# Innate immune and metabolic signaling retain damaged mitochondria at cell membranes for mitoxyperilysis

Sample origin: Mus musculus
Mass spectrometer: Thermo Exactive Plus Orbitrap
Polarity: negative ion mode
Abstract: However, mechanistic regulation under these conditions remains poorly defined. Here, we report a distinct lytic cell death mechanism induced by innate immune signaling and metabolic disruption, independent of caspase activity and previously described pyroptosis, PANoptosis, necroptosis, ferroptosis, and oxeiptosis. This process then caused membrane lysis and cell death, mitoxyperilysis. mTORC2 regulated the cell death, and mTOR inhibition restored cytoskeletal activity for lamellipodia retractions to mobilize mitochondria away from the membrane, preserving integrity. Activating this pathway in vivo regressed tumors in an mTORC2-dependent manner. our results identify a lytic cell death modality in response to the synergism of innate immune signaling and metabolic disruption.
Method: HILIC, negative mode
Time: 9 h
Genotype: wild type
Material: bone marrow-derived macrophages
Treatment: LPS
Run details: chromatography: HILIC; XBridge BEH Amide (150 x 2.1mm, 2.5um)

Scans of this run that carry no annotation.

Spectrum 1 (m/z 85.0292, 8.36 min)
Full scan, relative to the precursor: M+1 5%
strong (>30%): 85.0293

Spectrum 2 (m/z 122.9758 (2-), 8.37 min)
strong (>30%): 79.9571 94.9808 122.9758
weak (<5%): 64.9698

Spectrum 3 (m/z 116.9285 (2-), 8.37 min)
strong (>30%): 116.9286
medium (5-30%): 59.0133 73.0291 99.9258

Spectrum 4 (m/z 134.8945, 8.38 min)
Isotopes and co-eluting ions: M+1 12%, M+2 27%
strong (>30%): 134.8947
weak (<5%): 99.9258

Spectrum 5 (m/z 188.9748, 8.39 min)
strong (>30%): 85.0293 129.0195

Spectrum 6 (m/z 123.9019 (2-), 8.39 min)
strong (>30%): 123.9021
weak (<5%): 79.9571 80.9565 94.9808 95.9801 95.9842

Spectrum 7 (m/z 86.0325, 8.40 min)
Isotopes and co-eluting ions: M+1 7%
strong (>30%): 86.0326
weak (<5%): 50.9573

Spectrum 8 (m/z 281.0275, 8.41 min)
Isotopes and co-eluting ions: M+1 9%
strong (>30%): 85.0293 129.0194

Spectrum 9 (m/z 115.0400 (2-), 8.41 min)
strong (>30%): 71.0498 115.0401
medium (5-30%): 69.0341 71.0134
weak (<5%): 97.9312

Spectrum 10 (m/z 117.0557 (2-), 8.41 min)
strong (>30%): 59.0133 73.0291 99.9258 117.0558

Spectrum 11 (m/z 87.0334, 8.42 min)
strong (>30%): 87.0336
medium (5-30%): 87.0361
weak (<5%): 52.9415 54.9218 57.8880 58.9955 59.0080

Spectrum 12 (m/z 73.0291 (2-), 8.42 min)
strong (>30%): 73.0291
medium (5-30%): 55.0183
weak (<5%): 58.4133

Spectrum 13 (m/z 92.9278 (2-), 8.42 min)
strong (>30%): 92.9279
weak (<5%): 50.0762 51.3422 84.7294 88.1919 90.7407 111.2875 111.6687

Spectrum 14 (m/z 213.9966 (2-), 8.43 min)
strong (>30%): 85.0293 129.0194
medium (5-30%): 61.9878

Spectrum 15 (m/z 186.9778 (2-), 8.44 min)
strong (>30%): 85.0293 129.0194

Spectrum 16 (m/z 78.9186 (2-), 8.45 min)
strong (>30%): 78.9186
medium (5-30%): 63.9619

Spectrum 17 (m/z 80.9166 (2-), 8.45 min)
strong (>30%): 80.9166
weak (<5%): 54.8264 61.1011 71.0283 76.9449 87.4759 91.6331 91.8911 98.7720

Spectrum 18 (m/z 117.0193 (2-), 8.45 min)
strong (>30%): 59.0133 73.0291 99.9258
medium (5-30%): 117.0194

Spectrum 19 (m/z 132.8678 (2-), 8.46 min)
strong (>30%): 132.8680
weak (<5%): 71.0133 87.0449 89.0492 115.0037

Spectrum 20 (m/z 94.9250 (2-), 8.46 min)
strong (>30%): 79.9571 94.9250

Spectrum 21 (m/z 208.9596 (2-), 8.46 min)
strong (>30%): 151.0014
medium (5-30%): 85.0293 92.9280 141.9804 182.9808
weak (<5%): 142.9881

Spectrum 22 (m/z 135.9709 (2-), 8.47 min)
strong (>30%): 135.9711
medium (5-30%): 80.9650 109.9421
weak (<5%): 79.9569 105.9604

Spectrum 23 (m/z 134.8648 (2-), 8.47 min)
strong (>30%): 134.8655
weak (<5%): 99.9258

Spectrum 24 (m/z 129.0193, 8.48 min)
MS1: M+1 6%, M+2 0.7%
strong (>30%): 85.0293
medium (5-30%): 129.0194

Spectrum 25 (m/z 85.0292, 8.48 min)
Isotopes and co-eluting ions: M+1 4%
strong (>30%): 85.0293
weak (<5%): 70.0268

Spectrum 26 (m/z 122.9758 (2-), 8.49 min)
strong (>30%): 79.9571 94.9808 122.9758
weak (<5%): 64.9697

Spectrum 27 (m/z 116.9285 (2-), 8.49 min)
strong (>30%): 116.9286
medium (5-30%): 59.0133 73.0291 99.9258

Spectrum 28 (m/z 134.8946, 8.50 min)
strong (>30%): 134.8947
weak (<5%): 99.9258

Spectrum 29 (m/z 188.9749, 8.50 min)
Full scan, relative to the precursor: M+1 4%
strong (>30%): 85.0293 129.0194

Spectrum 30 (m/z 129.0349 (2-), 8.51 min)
strong (>30%): 85.0293

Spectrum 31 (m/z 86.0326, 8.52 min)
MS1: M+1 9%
strong (>30%): 86.0327

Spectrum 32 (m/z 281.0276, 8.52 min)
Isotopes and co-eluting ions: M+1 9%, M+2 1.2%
strong (>30%): 85.0293 129.0194

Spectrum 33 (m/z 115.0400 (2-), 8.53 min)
strong (>30%): 71.0135 71.0498 115.0401
medium (5-30%): 69.0341
weak (<5%): 97.9313 113.0244

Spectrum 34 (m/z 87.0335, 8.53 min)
strong (>30%): 87.0336
medium (5-30%): 87.0361
weak (<5%): 58.9955 84.0906

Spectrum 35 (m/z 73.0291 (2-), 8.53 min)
strong (>30%): 73.0291
medium (5-30%): 55.0183

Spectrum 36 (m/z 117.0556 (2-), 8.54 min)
strong (>30%): 59.0133 73.0291 99.9258 117.0558

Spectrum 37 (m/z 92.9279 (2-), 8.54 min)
strong (>30%): 92.9279
weak (<5%): 75.3142

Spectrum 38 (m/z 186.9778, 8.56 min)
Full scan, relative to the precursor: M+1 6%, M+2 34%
strong (>30%): 85.0293 129.0194

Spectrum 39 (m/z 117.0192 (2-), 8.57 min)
strong (>30%): 59.0133 73.0291 99.9258
medium (5-30%): 117.0193

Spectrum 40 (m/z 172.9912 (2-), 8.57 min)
strong (>30%): 172.9915
weak (<5%): 59.0133 79.9570 93.0345 109.0295 111.0816

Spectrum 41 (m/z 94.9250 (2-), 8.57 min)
strong (>30%): 79.9571 94.9250

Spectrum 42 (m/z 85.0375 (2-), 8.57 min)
strong (>30%): 91.6322

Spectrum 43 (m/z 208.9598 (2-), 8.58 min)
strong (>30%): 151.0014
medium (5-30%): 85.0293 92.9279 141.9804 182.9809
weak (<5%): 142.9879 208.9599

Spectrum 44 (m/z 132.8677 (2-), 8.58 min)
strong (>30%): 132.8679
weak (<5%): 91.6325 115.0036

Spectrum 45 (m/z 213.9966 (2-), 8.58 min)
strong (>30%): 85.0293 129.0194
medium (5-30%): 61.9878

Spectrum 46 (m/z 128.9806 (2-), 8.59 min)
strong (>30%): 85.0293

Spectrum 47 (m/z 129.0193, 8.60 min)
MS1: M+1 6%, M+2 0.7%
strong (>30%): 85.0293
medium (5-30%): 129.0194

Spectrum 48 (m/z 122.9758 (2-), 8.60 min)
strong (>30%): 79.9571 94.9808 122.9758
weak (<5%): 64.9698

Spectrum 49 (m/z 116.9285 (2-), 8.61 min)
strong (>30%): 116.9286
medium (5-30%): 59.0133 73.0291 99.9258
weak (<5%): 87.0450 99.0088

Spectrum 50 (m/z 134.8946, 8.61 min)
strong (>30%): 134.8947
weak (<5%): 99.9257

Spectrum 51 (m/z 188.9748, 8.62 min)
strong (>30%): 85.0293 129.0194

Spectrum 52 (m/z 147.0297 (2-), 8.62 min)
strong (>30%): 73.0291 85.0293 117.0194 129.0194 147.0300
medium (5-30%): 61.9878 99.0087 103.0401

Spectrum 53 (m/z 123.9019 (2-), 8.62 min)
strong (>30%): 123.9021
medium (5-30%): 79.9570
weak (<5%): 80.9565 94.9808 95.9801 95.9843

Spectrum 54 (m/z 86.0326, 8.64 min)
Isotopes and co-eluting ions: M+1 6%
strong (>30%): 86.0327

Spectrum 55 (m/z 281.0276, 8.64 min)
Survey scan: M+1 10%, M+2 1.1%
strong (>30%): 85.0293 129.0194

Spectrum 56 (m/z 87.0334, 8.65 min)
strong (>30%): 87.0336
medium (5-30%): 87.0361
weak (<5%): 58.9956

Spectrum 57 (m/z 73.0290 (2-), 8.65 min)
strong (>30%): 73.0291
medium (5-30%): 55.0183

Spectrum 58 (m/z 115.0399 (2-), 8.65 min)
strong (>30%): 71.0134 71.0498 115.0401
medium (5-30%): 69.0342 97.9311
weak (<5%): 113.0244

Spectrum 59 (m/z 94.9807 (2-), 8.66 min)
strong (>30%): 94.9808
medium (5-30%): 79.9571

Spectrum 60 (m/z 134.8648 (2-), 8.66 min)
strong (>30%): 134.8655
weak (<5%): 99.9258

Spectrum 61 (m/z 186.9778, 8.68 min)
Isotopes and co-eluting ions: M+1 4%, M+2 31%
strong (>30%): 85.0293 129.0194

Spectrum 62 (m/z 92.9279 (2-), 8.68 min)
strong (>30%): 92.9279
weak (<5%): 93.0343

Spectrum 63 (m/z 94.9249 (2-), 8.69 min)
strong (>30%): 79.9571 94.9250

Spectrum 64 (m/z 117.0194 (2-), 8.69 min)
strong (>30%): 59.0133 73.0291 99.9258
medium (5-30%): 87.0450 117.0193
weak (<5%): 99.0088

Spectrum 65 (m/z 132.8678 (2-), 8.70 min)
strong (>30%): 132.8679
weak (<5%): 115.0037

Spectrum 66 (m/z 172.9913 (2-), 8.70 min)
strong (>30%): 172.9915
weak (<5%): 59.0133 79.9570 109.0295 111.0816 129.0560 129.0923

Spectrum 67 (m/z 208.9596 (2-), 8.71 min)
strong (>30%): 151.0014
medium (5-30%): 85.0293 92.9280 141.9804 182.9807
weak (<5%): 142.9882 208.9602

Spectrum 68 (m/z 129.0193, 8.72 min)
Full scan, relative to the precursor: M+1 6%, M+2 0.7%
strong (>30%): 85.0293
medium (5-30%): 129.0194

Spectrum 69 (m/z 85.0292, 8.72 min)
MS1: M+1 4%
strong (>30%): 85.0293
weak (<5%): 66.0694

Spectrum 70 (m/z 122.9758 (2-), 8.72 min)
strong (>30%): 79.9571 94.9808 122.9758
weak (<5%): 64.9698

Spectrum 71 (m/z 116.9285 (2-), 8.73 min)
strong (>30%): 116.9286
medium (5-30%): 59.0133 73.0291 99.9258
weak (<5%): 71.0498 87.0450

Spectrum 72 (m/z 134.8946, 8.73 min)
strong (>30%): 134.8947
weak (<5%): 99.9257

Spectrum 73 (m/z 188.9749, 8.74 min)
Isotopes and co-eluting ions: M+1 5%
strong (>30%): 85.0293 129.0194

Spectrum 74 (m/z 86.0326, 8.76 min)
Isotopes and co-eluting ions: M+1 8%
strong (>30%): 86.0327

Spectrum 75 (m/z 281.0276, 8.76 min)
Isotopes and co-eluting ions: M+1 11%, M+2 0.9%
strong (>30%): 85.0293 129.0194

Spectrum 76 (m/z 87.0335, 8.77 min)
strong (>30%): 87.0336
medium (5-30%): 87.0360
weak (<5%): 53.9103 58.9955 80.8814 80.9943

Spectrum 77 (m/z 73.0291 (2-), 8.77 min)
strong (>30%): 73.0291
medium (5-30%): 55.0183

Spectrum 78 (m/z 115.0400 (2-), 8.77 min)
strong (>30%): 71.0135 71.0498 115.0401
medium (5-30%): 69.0341 97.9311
weak (<5%): 97.0295 113.0245

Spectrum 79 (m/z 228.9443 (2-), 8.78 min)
strong (>30%): 116.9286 166.9443
medium (5-30%): 84.9385 99.9258 100.9336 110.9543 138.9494 140.9650 184.9549
weak (<5%): 98.9543 99.0087 182.9392 210.9344 228.9448

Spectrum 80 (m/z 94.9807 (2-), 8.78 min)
strong (>30%): 79.9571 94.9808

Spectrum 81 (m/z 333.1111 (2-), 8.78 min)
strong (>30%): 74.0067 122.9760 128.0353 241.0654 289.0875
medium (5-30%): 101.4273 110.8676 181.1060 218.7718 246.0519 255.1139 316.2275 337.3713 348.0371

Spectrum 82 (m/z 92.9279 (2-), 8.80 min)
strong (>30%): 92.9280

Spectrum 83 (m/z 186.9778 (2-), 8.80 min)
strong (>30%): 85.0293 129.0194

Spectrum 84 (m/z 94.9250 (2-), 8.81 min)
strong (>30%): 79.9571 94.9250

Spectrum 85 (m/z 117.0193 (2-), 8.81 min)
strong (>30%): 59.0133 73.0291 99.9258
medium (5-30%): 87.0450 117.0194
weak (<5%): 71.0498 99.0089

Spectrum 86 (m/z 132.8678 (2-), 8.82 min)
strong (>30%): 132.8680
weak (<5%): 63.5733 75.0083 87.0450 89.0493 115.0037

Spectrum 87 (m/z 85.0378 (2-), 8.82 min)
strong (>30%): 85.0293

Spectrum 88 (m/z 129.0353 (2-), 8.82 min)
strong (>30%): 85.0293

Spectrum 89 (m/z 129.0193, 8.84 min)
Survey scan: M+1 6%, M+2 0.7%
strong (>30%): 85.0293
medium (5-30%): 129.0194

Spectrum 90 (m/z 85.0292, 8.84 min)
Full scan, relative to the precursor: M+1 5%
strong (>30%): 85.0293
weak (<5%): 76.9244

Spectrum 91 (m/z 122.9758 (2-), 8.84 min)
strong (>30%): 79.9571 94.9808 122.9759
weak (<5%): 64.9698
